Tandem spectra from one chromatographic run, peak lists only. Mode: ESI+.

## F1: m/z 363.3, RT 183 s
[132.9, 843]
[181.2, 392]
[203.1, 667]
[204.9, 647]
[253.2, 647]
[253.9, 784]
[263.1, 843]
[264.7, 490]
[270.4, 765]
[290.9, 471]
[301.9, 726]
[347.3, 627]
[361.3, 1000]

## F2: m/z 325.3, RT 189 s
[74.9, 527]
[138.4, 152]
[174.8, 375]
[187.2, 402]
[223.1, 402]
[265.2, 322]
[267.3, 322]
[276.4, 188]
[282.1, 286]
[285.1, 295]
[285.3, 322]
[286.0, 241]
[297.2, 375]
[325.3, 1000]

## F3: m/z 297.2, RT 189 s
[102.8, 103]
[126.1, 91]
[133.3, 77]
[160.0, 80]
[178.8, 79]
[179.9, 80]
[182.4, 101]
[196.5, 87]
[208.2, 80]
[253.3, 84]
[257.2, 92]
[257.3, 77]
[275.3, 77]
[297.2, 1000]

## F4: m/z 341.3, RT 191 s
[128.9, 208]
[135.1, 198]
[163.1, 257]
[207.2, 182]
[247.1, 267]
[252.4, 219]
[253.6, 225]
[326.5, 273]
[339.1, 214]
[339.2, 193]
[339.3, 214]
[341.2, 219]
[341.3, 1000]
[341.3, 455]

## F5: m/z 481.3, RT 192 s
[198.9, 105]
[253.2, 95]
[261.5, 105]
[270.9, 97]
[303.2, 102]
[360.2, 97]
[384.9, 100]
[449.7, 92]
[451.1, 119]
[459.3, 102]
[467.1, 139]
[479.3, 109]
[481.3, 1000]
[481.3, 119]

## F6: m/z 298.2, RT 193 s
[145.1, 247]
[180.0, 327]
[187.2, 260]
[201.2, 247]
[237.2, 253]
[243.7, 327]
[250.8, 320]
[255.1, 373]
[257.2, 293]
[261.5, 247]
[279.2, 453]
[279.8, 313]
[288.3, 267]
[298.2, 1000]

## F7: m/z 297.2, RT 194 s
[91.1, 97]
[91.8, 75]
[115.2, 75]
[147.6, 84]
[151.5, 118]
[158.1, 77]
[167.9, 77]
[185.0, 129]
[239.2, 82]
[244.2, 82]
[249.1, 95]
[262.4, 105]
[297.2, 1000]
[297.3, 88]

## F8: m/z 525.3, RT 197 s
[115.7, 116]
[265.2, 127]
[289.8, 131]
[293.3, 113]
[307.2, 160]
[308.6, 124]
[318.1, 189]
[356.0, 142]
[400.9, 113]
[407.3, 142]
[410.0, 120]
[414.3, 138]
[518.4, 116]
[525.3, 1000]

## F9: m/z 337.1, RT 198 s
[164.5, 106]
[198.9, 246]
[219.0, 155]
[231.9, 179]
[277.4, 72]
[298.9, 159]
[319.3, 174]
[335.1, 203]
[337.1, 1000]
[337.2, 304]
[337.2, 188]
[337.4, 116]

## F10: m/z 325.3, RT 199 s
[115.1, 449]
[158.2, 624]
[184.1, 459]
[206.2, 367]
[220.3, 193]
[263.4, 431]
[267.3, 358]
[285.3, 1000]
[286.3, 303]
[286.6, 174]
[323.3, 293]
[325.2, 349]
[325.2, 239]
[325.3, 890]

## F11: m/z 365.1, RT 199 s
[135.1, 136]
[197.0, 202]
[235.0, 202]
[253.2, 202]
[287.5, 239]
[294.9, 47]
[303.1, 150]
[311.9, 235]
[315.1, 117]
[318.2, 160]
[343.1, 89]
[347.3, 197]
[365.1, 141]
[365.1, 1000]

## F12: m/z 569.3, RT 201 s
[145.1, 102]
[157.1, 116]
[226.9, 174]
[273.8, 126]
[297.2, 130]
[349.5, 116]
[421.9, 225]
[427.2, 143]
[484.3, 113]
[500.7, 143]
[513.1, 171]
[531.2, 229]
[569.3, 1000]
[569.6, 140]

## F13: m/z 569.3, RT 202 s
[248.1, 64]
[261.2, 77]
[299.3, 81]
[320.9, 62]
[393.8, 69]
[408.9, 100]
[449.1, 79]
[458.4, 89]
[465.6, 82]
[512.0, 82]
[530.6, 65]
[547.0, 105]
[569.2, 119]
[569.3, 1000]

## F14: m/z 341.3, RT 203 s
[101.2, 223]
[105.0, 542]
[163.1, 204]
[175.0, 159]
[243.7, 191]
[283.0, 293]
[292.4, 57]
[329.7, 153]
[339.1, 204]
[341.2, 274]
[341.3, 1000]
[341.4, 64]

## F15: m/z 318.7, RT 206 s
[133.1, 383]
[200.9, 266]
[211.1, 253]
[225.0, 273]
[253.1, 253]
[256.0, 247]
[276.9, 234]
[281.3, 234]
[286.2, 286]
[298.4, 312]
[301.0, 266]
[317.2, 253]
[318.3, 312]
[318.7, 1000]

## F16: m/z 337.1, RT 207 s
[108.7, 161]
[151.1, 173]
[152.2, 137]
[190.0, 120]
[257.1, 137]
[261.7, 157]
[275.6, 221]
[289.1, 189]
[290.9, 137]
[297.2, 120]
[319.2, 213]
[321.7, 96]
[329.7, 153]
[337.1, 1000]

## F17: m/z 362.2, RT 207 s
[110.8, 677]
[115.0, 693]
[115.0, 597]
[182.4, 839]
[221.1, 645]
[243.2, 1000]
[250.1, 500]
[281.1, 791]
[281.9, 645]
[297.2, 516]
[305.1, 807]
[323.2, 661]
[344.0, 548]
[360.2, 629]

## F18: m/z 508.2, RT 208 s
[227.9, 176]
[233.1, 277]
[331.2, 165]
[352.2, 234]
[366.6, 282]
[457.2, 473]
[457.7, 500]
[458.1, 340]
[467.0, 340]
[489.2, 213]
[505.2, 351]
[505.7, 431]
[506.1, 383]
[508.2, 1000]

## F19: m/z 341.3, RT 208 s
[84.2, 209]
[96.6, 209]
[105.0, 219]
[163.1, 378]
[164.1, 209]
[216.0, 264]
[247.9, 194]
[267.1, 244]
[301.2, 204]
[319.6, 224]
[320.9, 254]
[339.3, 209]
[341.2, 269]
[341.3, 1000]

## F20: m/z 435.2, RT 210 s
[244.0, 193]
[283.2, 197]
[284.2, 175]
[297.2, 193]
[335.8, 175]
[370.2, 256]
[384.2, 502]
[384.7, 336]
[385.2, 260]
[391.2, 211]
[432.2, 179]
[432.7, 193]
[433.2, 251]
[435.2, 1000]

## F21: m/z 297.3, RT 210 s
[81.0, 92]
[115.1, 99]
[133.6, 92]
[156.4, 105]
[232.1, 110]
[244.1, 99]
[257.3, 107]
[279.9, 133]
[292.4, 120]
[295.6, 84]
[297.1, 94]
[297.2, 1000]
[297.4, 99]
[297.5, 87]

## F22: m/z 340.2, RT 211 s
[105.0, 122]
[163.1, 247]
[188.5, 180]
[200.5, 214]
[200.6, 136]
[210.9, 125]
[233.1, 129]
[279.8, 139]
[281.2, 115]
[337.1, 125]
[338.1, 220]
[338.3, 112]
[340.2, 1000]
[340.4, 122]

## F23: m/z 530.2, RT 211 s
[355.9, 282]
[405.0, 282]
[470.0, 313]
[478.6, 527]
[479.2, 382]
[479.7, 969]
[479.7, 336]
[480.2, 389]
[489.2, 328]
[490.7, 405]
[519.0, 321]
[527.7, 351]
[528.6, 328]
[530.2, 1000]

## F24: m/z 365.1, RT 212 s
[95.3, 172]
[127.0, 135]
[134.6, 144]
[142.2, 118]
[157.7, 132]
[253.2, 141]
[300.9, 113]
[321.9, 113]
[325.2, 186]
[341.1, 130]
[362.7, 315]
[363.2, 189]
[365.1, 1000]
[365.2, 115]

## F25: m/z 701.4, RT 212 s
[91.0, 156]
[143.0, 156]
[260.8, 144]
[274.7, 130]
[287.1, 174]
[297.2, 122]
[337.1, 133]
[346.9, 144]
[563.4, 100]
[607.2, 130]
[627.1, 137]
[681.4, 107]
[701.3, 89]
[701.4, 1000]

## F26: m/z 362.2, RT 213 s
[85.7, 94]
[154.1, 86]
[255.2, 65]
[284.9, 67]
[286.5, 70]
[296.1, 76]
[298.2, 71]
[331.2, 68]
[341.1, 77]
[351.2, 70]
[352.2, 103]
[359.7, 104]
[360.2, 97]
[362.2, 1000]

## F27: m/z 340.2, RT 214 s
[124.1, 743]
[172.4, 419]
[214.0, 581]
[221.1, 473]
[239.4, 365]
[255.5, 406]
[279.2, 541]
[324.2, 622]
[337.2, 432]
[337.6, 392]
[338.6, 662]
[340.2, 514]
[340.2, 757]
[340.3, 1000]

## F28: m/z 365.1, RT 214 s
[112.6, 204]
[132.9, 132]
[180.0, 132]
[203.1, 168]
[226.9, 160]
[253.2, 180]
[253.6, 160]
[260.5, 212]
[322.2, 148]
[362.7, 212]
[362.7, 216]
[363.1, 148]
[363.2, 196]
[365.1, 1000]

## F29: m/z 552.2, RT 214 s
[443.4, 168]
[469.2, 148]
[495.1, 168]
[501.2, 180]
[501.7, 355]
[502.0, 188]
[502.2, 492]
[510.0, 164]
[519.0, 199]
[527.0, 184]
[529.1, 160]
[538.5, 152]
[549.2, 227]
[552.2, 1000]

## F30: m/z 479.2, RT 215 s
[135.1, 113]
[281.1, 153]
[395.6, 119]
[428.2, 291]
[428.6, 187]
[428.7, 293]
[429.2, 156]
[436.7, 147]
[439.2, 122]
[441.0, 116]
[476.2, 153]
[476.7, 138]
[477.2, 135]
[479.2, 1000]

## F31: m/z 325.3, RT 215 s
[78.1, 186]
[140.1, 165]
[167.3, 108]
[171.0, 172]
[189.0, 129]
[209.1, 154]
[267.3, 165]
[283.0, 136]
[285.3, 129]
[303.3, 122]
[323.3, 122]
[324.9, 165]
[325.3, 1000]
[325.3, 147]

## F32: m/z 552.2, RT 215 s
[321.2, 232]
[383.0, 279]
[421.1, 279]
[490.0, 232]
[501.2, 1000]
[501.7, 232]
[502.2, 458]
[502.7, 253]
[509.7, 237]
[510.0, 411]
[528.0, 232]
[549.2, 279]
[550.4, 274]
[552.2, 752]

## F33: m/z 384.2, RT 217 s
[145.6, 46]
[188.6, 50]
[239.2, 61]
[276.7, 51]
[327.2, 46]
[331.2, 48]
[342.9, 53]
[357.0, 44]
[365.1, 55]
[365.2, 59]
[373.2, 118]
[373.7, 59]
[384.1, 50]
[384.2, 1000]

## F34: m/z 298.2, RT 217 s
[97.2, 305]
[113.1, 474]
[121.1, 400]
[198.5, 495]
[214.9, 411]
[239.2, 326]
[249.4, 432]
[257.2, 474]
[258.1, 179]
[276.8, 84]
[280.2, 442]
[293.5, 421]
[298.2, 1000]

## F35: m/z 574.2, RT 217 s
[244.6, 350]
[276.6, 262]
[297.2, 419]
[309.1, 312]
[315.9, 238]
[494.8, 262]
[523.2, 1000]
[523.7, 462]
[524.7, 363]
[531.7, 231]
[544.4, 337]
[571.7, 306]
[574.2, 931]
[574.3, 244]

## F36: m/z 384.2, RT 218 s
[94.6, 209]
[117.0, 277]
[130.1, 344]
[157.1, 358]
[222.0, 257]
[297.2, 236]
[319.1, 284]
[341.9, 250]
[345.9, 236]
[355.0, 291]
[364.9, 250]
[373.7, 372]
[384.2, 1000]
[384.5, 365]

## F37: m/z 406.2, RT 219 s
[133.1, 44]
[170.3, 28]
[210.6, 30]
[254.2, 33]
[280.0, 31]
[297.2, 35]
[395.2, 126]
[396.2, 44]
[403.2, 39]
[403.7, 51]
[403.7, 57]
[404.2, 38]
[406.1, 33]
[406.2, 1000]

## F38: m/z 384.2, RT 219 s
[133.1, 993]
[177.1, 626]
[178.6, 331]
[188.9, 317]
[199.1, 353]
[199.6, 367]
[221.1, 403]
[243.2, 367]
[282.1, 374]
[282.9, 324]
[287.2, 317]
[373.7, 331]
[384.2, 1000]
[384.2, 417]

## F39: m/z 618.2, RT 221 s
[297.2, 280]
[375.9, 236]
[543.8, 273]
[558.2, 273]
[558.7, 286]
[567.2, 261]
[567.7, 323]
[568.3, 236]
[595.6, 248]
[595.8, 273]
[608.7, 236]
[615.2, 248]
[615.7, 280]
[618.2, 1000]

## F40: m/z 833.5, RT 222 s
[195.6, 139]
[362.8, 157]
[388.1, 110]
[425.6, 99]
[463.2, 51]
[561.1, 117]
[640.4, 165]
[675.8, 150]
[700.9, 168]
[719.5, 146]
[750.5, 179]
[829.6, 132]
[833.5, 1000]
[833.6, 183]

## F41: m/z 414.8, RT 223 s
[86.6, 522]
[207.6, 511]
[210.1, 696]
[232.1, 750]
[232.1, 1000]
[265.2, 522]
[271.2, 522]
[276.1, 511]
[291.1, 565]
[298.7, 565]
[345.4, 576]
[349.6, 489]
[370.7, 522]
[385.8, 652]

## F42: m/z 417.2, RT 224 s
[243.1, 231]
[255.6, 199]
[270.2, 208]
[317.7, 199]
[338.0, 199]
[351.5, 204]
[358.0, 190]
[373.2, 222]
[375.2, 333]
[395.2, 218]
[398.1, 208]
[406.3, 213]
[414.8, 218]
[417.2, 1000]

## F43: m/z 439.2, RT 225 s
[166.1, 316]
[210.1, 288]
[232.1, 277]
[251.7, 339]
[254.1, 475]
[268.9, 339]
[299.2, 282]
[314.1, 407]
[397.1, 322]
[417.2, 497]
[417.7, 305]
[437.3, 299]
[439.3, 1000]
[439.5, 299]

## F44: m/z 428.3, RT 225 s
[91.7, 587]
[129.2, 652]
[134.6, 554]
[177.6, 609]
[190.1, 587]
[199.1, 576]
[221.1, 1000]
[265.2, 554]
[297.2, 565]
[341.6, 609]
[362.2, 696]
[384.2, 663]
[428.3, 772]
[428.3, 630]

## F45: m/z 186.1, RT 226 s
[89.0, 293]
[101.0, 314]
[128.9, 286]
[129.0, 329]
[144.0, 293]
[145.1, 914]
[146.0, 293]
[157.7, 279]
[162.0, 293]
[163.1, 1000]
[186.0, 322]
[186.1, 271]

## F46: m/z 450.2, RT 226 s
[221.1, 110]
[323.2, 126]
[337.1, 119]
[339.0, 101]
[393.6, 119]
[402.7, 124]
[416.2, 98]
[425.2, 110]
[431.2, 114]
[439.2, 149]
[439.8, 192]
[447.8, 243]
[450.2, 112]
[450.2, 1000]

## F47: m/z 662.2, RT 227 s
[134.0, 210]
[307.8, 215]
[533.9, 210]
[582.8, 215]
[588.0, 285]
[598.2, 312]
[611.3, 436]
[611.8, 231]
[619.8, 301]
[620.3, 247]
[651.8, 210]
[659.2, 258]
[660.2, 263]
[662.2, 1000]

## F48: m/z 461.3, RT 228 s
[90.2, 128]
[188.1, 217]
[254.1, 366]
[261.9, 150]
[276.7, 160]
[305.1, 182]
[319.1, 158]
[417.2, 160]
[420.3, 144]
[433.5, 131]
[439.7, 147]
[450.3, 142]
[450.8, 134]
[461.3, 1000]

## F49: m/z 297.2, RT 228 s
[89.5, 96]
[115.3, 79]
[160.0, 129]
[196.2, 101]
[244.4, 17]
[257.2, 98]
[297.2, 1000]
[297.5, 28]

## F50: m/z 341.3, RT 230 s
[74.9, 177]
[105.0, 191]
[145.4, 153]
[147.4, 163]
[163.1, 195]
[191.2, 172]
[197.5, 228]
[199.0, 191]
[228.9, 130]
[295.1, 200]
[311.1, 228]
[322.3, 186]
[323.2, 172]
[341.3, 1000]

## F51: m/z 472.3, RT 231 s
[221.6, 544]
[237.9, 427]
[243.1, 486]
[250.9, 447]
[266.2, 418]
[286.9, 456]
[287.7, 680]
[314.9, 418]
[357.0, 427]
[410.6, 447]
[443.0, 379]
[444.5, 456]
[450.8, 553]
[472.3, 1000]

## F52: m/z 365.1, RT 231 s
[112.0, 155]
[181.1, 283]
[226.9, 102]
[252.8, 251]
[283.7, 123]
[296.9, 144]
[317.2, 208]
[331.0, 187]
[345.3, 193]
[363.2, 155]
[363.3, 155]
[365.1, 1000]
[365.5, 37]

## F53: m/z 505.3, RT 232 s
[177.1, 121]
[254.1, 203]
[276.4, 131]
[298.2, 123]
[342.2, 153]
[363.1, 119]
[461.3, 136]
[483.8, 148]
[494.3, 128]
[502.3, 195]
[502.8, 123]
[502.8, 121]
[503.3, 141]
[505.3, 1000]

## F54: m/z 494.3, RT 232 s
[155.6, 189]
[199.1, 253]
[221.1, 228]
[243.2, 238]
[265.2, 366]
[265.2, 182]
[397.2, 228]
[417.2, 189]
[459.2, 199]
[459.5, 192]
[468.6, 242]
[483.3, 182]
[483.8, 174]
[494.3, 1000]

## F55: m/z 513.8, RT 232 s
[183.2, 266]
[281.3, 286]
[297.2, 260]
[319.0, 286]
[474.7, 266]
[483.3, 266]
[493.2, 247]
[493.5, 318]
[493.5, 422]
[505.2, 383]
[505.3, 896]
[506.3, 338]
[506.8, 260]
[513.8, 1000]

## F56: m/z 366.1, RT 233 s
[86.9, 373]
[225.8, 657]
[231.1, 478]
[253.2, 731]
[269.6, 731]
[273.0, 313]
[277.9, 448]
[301.2, 448]
[314.5, 597]
[322.9, 687]
[332.0, 716]
[364.1, 791]
[364.5, 761]
[366.1, 1000]

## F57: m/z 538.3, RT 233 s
[166.1, 81]
[233.3, 68]
[276.2, 68]
[489.5, 71]
[493.2, 83]
[498.5, 71]
[501.0, 73]
[514.3, 70]
[527.3, 108]
[534.8, 74]
[535.8, 80]
[535.8, 109]
[536.3, 185]
[538.3, 1000]

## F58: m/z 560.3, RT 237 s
[124.1, 84]
[133.1, 143]
[146.1, 86]
[199.1, 105]
[199.6, 86]
[254.6, 84]
[265.2, 82]
[265.7, 109]
[297.2, 87]
[353.2, 81]
[400.1, 107]
[533.1, 89]
[549.8, 194]
[560.3, 1000]

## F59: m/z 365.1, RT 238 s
[136.5, 101]
[181.3, 104]
[196.8, 141]
[247.2, 78]
[279.0, 135]
[297.2, 222]
[331.1, 109]
[343.4, 115]
[345.1, 101]
[346.8, 176]
[361.0, 84]
[363.2, 75]
[365.1, 1000]
[365.2, 92]

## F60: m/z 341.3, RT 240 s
[132.1, 194]
[158.9, 185]
[207.9, 177]
[211.9, 157]
[229.1, 173]
[257.0, 161]
[259.1, 165]
[259.3, 153]
[265.1, 157]
[286.2, 169]
[302.4, 258]
[320.9, 173]
[338.9, 173]
[341.3, 1000]

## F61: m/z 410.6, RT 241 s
[109.1, 361]
[129.2, 313]
[131.1, 279]
[158.1, 320]
[207.6, 292]
[297.2, 333]
[298.2, 422]
[308.2, 272]
[361.2, 388]
[371.2, 292]
[380.2, 367]
[403.6, 320]
[410.6, 1000]
[410.9, 749]

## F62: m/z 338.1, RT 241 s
[107.1, 247]
[145.9, 306]
[174.6, 312]
[207.0, 235]
[273.0, 312]
[273.2, 265]
[282.1, 300]
[282.2, 259]
[296.5, 259]
[298.0, 294]
[319.3, 265]
[323.2, 259]
[328.7, 306]
[338.1, 1000]

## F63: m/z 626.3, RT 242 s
[167.1, 55]
[302.9, 59]
[325.3, 54]
[365.1, 64]
[391.9, 58]
[602.4, 53]
[608.8, 55]
[617.1, 54]
[623.3, 68]
[623.6, 63]
[623.9, 212]
[624.4, 214]
[626.3, 1000]
[626.7, 54]

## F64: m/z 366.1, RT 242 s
[92.7, 493]
[99.5, 466]
[181.0, 712]
[253.2, 548]
[258.8, 397]
[282.9, 397]
[295.0, 356]
[314.4, 356]
[325.2, 616]
[335.6, 644]
[343.2, 315]
[348.3, 534]
[365.8, 329]
[366.1, 1000]

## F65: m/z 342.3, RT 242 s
[95.1, 174]
[149.8, 174]
[163.1, 1000]
[165.1, 395]
[166.9, 285]
[169.2, 257]
[247.0, 266]
[265.1, 569]
[266.1, 294]
[269.0, 349]
[272.2, 569]
[329.3, 386]
[340.2, 367]
[342.3, 275]

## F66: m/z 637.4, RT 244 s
[102.1, 340]
[295.2, 284]
[298.7, 444]
[342.2, 259]
[353.2, 333]
[363.9, 271]
[365.1, 426]
[410.6, 278]
[447.7, 407]
[534.3, 327]
[540.3, 358]
[634.2, 315]
[634.8, 290]
[637.4, 1000]

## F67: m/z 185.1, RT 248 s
[77.9, 164]
[97.1, 146]
[98.4, 115]
[117.1, 195]
[118.9, 164]
[127.1, 177]
[143.1, 177]
[144.0, 239]
[145.1, 1000]
[145.1, 279]
[145.3, 164]
[163.1, 531]
[181.1, 146]
[185.1, 155]

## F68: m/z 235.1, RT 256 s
[89.7, 280]
[108.9, 37]
[136.1, 261]
[160.1, 273]
[182.0, 217]
[188.9, 168]
[191.1, 261]
[194.6, 416]
[200.4, 137]
[205.0, 366]
[213.0, 224]
[233.1, 224]
[233.1, 180]
[235.1, 1000]

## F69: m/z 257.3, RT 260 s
[93.5, 283]
[106.2, 354]
[133.0, 336]
[135.1, 336]
[137.1, 425]
[182.1, 354]
[195.9, 319]
[197.0, 327]
[200.2, 389]
[223.2, 257]
[225.0, 336]
[255.2, 283]
[255.4, 398]
[257.2, 1000]

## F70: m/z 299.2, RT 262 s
[99.7, 100]
[116.5, 107]
[129.1, 100]
[135.7, 105]
[149.2, 100]
[208.5, 155]
[211.1, 57]
[225.6, 155]
[241.1, 53]
[242.1, 95]
[244.8, 95]
[257.3, 98]
[276.3, 129]
[297.2, 1000]

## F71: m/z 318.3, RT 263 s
[98.1, 95]
[114.2, 72]
[149.1, 92]
[174.1, 349]
[175.2, 93]
[185.2, 84]
[208.0, 98]
[235.0, 109]
[260.9, 93]
[262.5, 79]
[279.2, 88]
[281.1, 103]
[285.1, 72]
[318.3, 1000]

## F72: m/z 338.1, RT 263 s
[137.1, 573]
[138.9, 561]
[208.9, 549]
[234.9, 549]
[249.1, 683]
[260.9, 463]
[279.2, 451]
[282.6, 500]
[296.0, 427]
[317.9, 585]
[320.0, 512]
[336.2, 793]
[338.1, 1000]
[338.2, 634]

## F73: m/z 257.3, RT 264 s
[144.1, 336]
[172.5, 138]
[215.1, 354]
[216.1, 414]
[234.7, 345]
[240.1, 155]
[255.2, 371]
[257.2, 1000]
[257.3, 224]

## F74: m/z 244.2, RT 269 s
[89.9, 320]
[123.1, 467]
[125.1, 361]
[125.6, 320]
[135.1, 688]
[135.1, 443]
[160.0, 434]
[186.9, 443]
[203.1, 369]
[208.2, 664]
[211.3, 320]
[224.0, 385]
[226.0, 426]
[226.2, 1000]

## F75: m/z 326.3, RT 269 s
[139.1, 566]
[145.1, 374]
[171.1, 444]
[201.2, 283]
[209.9, 374]
[246.5, 707]
[265.2, 394]
[279.0, 444]
[285.3, 1000]
[287.2, 344]
[288.2, 606]
[312.8, 232]
[323.9, 152]
[326.3, 283]

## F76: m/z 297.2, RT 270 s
[157.8, 91]
[159.0, 79]
[164.0, 123]
[176.4, 109]
[180.6, 73]
[194.8, 85]
[195.1, 59]
[239.8, 85]
[257.0, 101]
[257.3, 103]
[265.2, 81]
[282.3, 79]
[297.1, 63]
[297.2, 1000]

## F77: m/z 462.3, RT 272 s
[96.1, 428]
[131.1, 325]
[150.0, 278]
[154.1, 476]
[156.1, 238]
[182.4, 246]
[293.8, 325]
[304.3, 286]
[310.1, 254]
[322.1, 246]
[371.4, 310]
[373.1, 254]
[423.0, 310]
[462.3, 1000]

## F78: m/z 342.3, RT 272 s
[160.9, 400]
[163.1, 612]
[169.5, 494]
[193.7, 447]
[203.9, 612]
[215.0, 494]
[226.9, 377]
[229.6, 400]
[237.1, 471]
[241.9, 424]
[281.2, 377]
[314.9, 365]
[342.2, 435]
[342.3, 1000]

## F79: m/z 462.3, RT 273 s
[98.1, 73]
[146.1, 61]
[156.1, 79]
[174.1, 128]
[186.6, 86]
[231.0, 76]
[256.9, 74]
[261.1, 65]
[267.1, 71]
[294.1, 70]
[345.0, 61]
[350.9, 86]
[400.9, 61]
[462.3, 1000]

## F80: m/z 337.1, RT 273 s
[109.1, 110]
[121.7, 75]
[174.0, 54]
[179.3, 54]
[186.2, 106]
[204.9, 67]
[213.9, 140]
[231.1, 79]
[254.6, 58]
[292.9, 77]
[335.2, 71]
[337.0, 56]
[337.1, 1000]
[337.2, 85]

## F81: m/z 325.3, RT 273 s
[90.5, 252]
[98.1, 195]
[121.0, 325]
[129.6, 154]
[193.3, 130]
[194.2, 301]
[228.9, 382]
[248.2, 260]
[285.3, 293]
[286.3, 350]
[289.2, 268]
[325.2, 187]
[325.3, 1000]
[325.4, 122]

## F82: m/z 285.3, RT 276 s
[87.0, 388]
[135.1, 380]
[145.1, 306]
[147.0, 223]
[149.1, 298]
[165.0, 231]
[174.0, 364]
[222.9, 322]
[265.3, 364]
[266.1, 298]
[283.2, 421]
[285.2, 273]
[285.2, 306]
[285.3, 1000]

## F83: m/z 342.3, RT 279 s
[92.7, 418]
[135.0, 382]
[155.2, 464]
[163.1, 164]
[178.1, 391]
[228.6, 227]
[265.1, 264]
[265.8, 364]
[282.0, 400]
[302.1, 291]
[340.2, 464]
[342.0, 145]
[342.3, 1000]
[342.5, 73]

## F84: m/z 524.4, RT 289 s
[106.9, 333]
[249.5, 333]
[250.2, 796]
[269.0, 365]
[297.2, 1000]
[316.1, 441]
[337.1, 365]
[367.2, 376]
[467.9, 387]
[489.5, 484]
[491.9, 473]
[499.0, 355]
[521.2, 430]
[524.0, 484]

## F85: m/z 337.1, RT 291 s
[104.3, 140]
[125.1, 149]
[149.6, 143]
[227.1, 95]
[234.9, 146]
[292.8, 107]
[294.0, 113]
[295.5, 104]
[296.1, 119]
[306.9, 122]
[318.2, 101]
[321.5, 110]
[337.1, 1000]
[337.2, 80]

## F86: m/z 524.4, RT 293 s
[127.9, 333]
[211.2, 167]
[237.0, 427]
[250.2, 1000]
[251.2, 438]
[297.2, 781]
[297.6, 229]
[298.2, 406]
[394.9, 375]
[413.2, 302]
[413.3, 281]
[468.9, 312]
[512.0, 510]
[521.2, 250]

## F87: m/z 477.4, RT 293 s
[247.4, 252]
[250.2, 1000]
[251.2, 116]
[251.8, 109]
[252.1, 320]
[278.2, 252]
[283.1, 299]
[292.9, 197]
[350.9, 299]
[365.1, 252]
[391.5, 204]
[418.2, 299]
[436.2, 259]
[446.7, 265]

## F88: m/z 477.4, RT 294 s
[78.1, 192]
[146.2, 151]
[159.3, 144]
[196.1, 161]
[250.1, 144]
[250.2, 1000]
[297.3, 131]
[304.9, 148]
[341.1, 124]
[373.0, 179]
[396.6, 141]
[412.9, 134]
[417.1, 124]
[435.3, 165]

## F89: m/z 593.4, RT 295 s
[240.9, 347]
[243.1, 288]
[243.9, 373]
[297.2, 322]
[321.1, 424]
[337.1, 356]
[364.3, 458]
[364.8, 508]
[365.1, 1000]
[365.2, 356]
[366.1, 593]
[367.1, 381]
[434.9, 297]
[579.3, 432]

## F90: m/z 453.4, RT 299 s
[173.3, 456]
[178.7, 324]
[237.1, 290]
[238.2, 1000]
[238.2, 395]
[239.1, 281]
[239.2, 333]
[295.2, 263]
[338.1, 377]
[340.1, 237]
[367.9, 263]
[369.2, 281]
[445.6, 360]
[451.2, 298]

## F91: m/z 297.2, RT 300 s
[75.4, 139]
[112.1, 181]
[150.1, 94]
[200.1, 146]
[205.7, 125]
[232.5, 115]
[239.2, 97]
[257.3, 139]
[273.2, 184]
[287.6, 108]
[288.9, 163]
[294.5, 108]
[297.2, 1000]
[297.4, 101]

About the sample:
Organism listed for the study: Homo sapiens
Mass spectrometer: maXis
Study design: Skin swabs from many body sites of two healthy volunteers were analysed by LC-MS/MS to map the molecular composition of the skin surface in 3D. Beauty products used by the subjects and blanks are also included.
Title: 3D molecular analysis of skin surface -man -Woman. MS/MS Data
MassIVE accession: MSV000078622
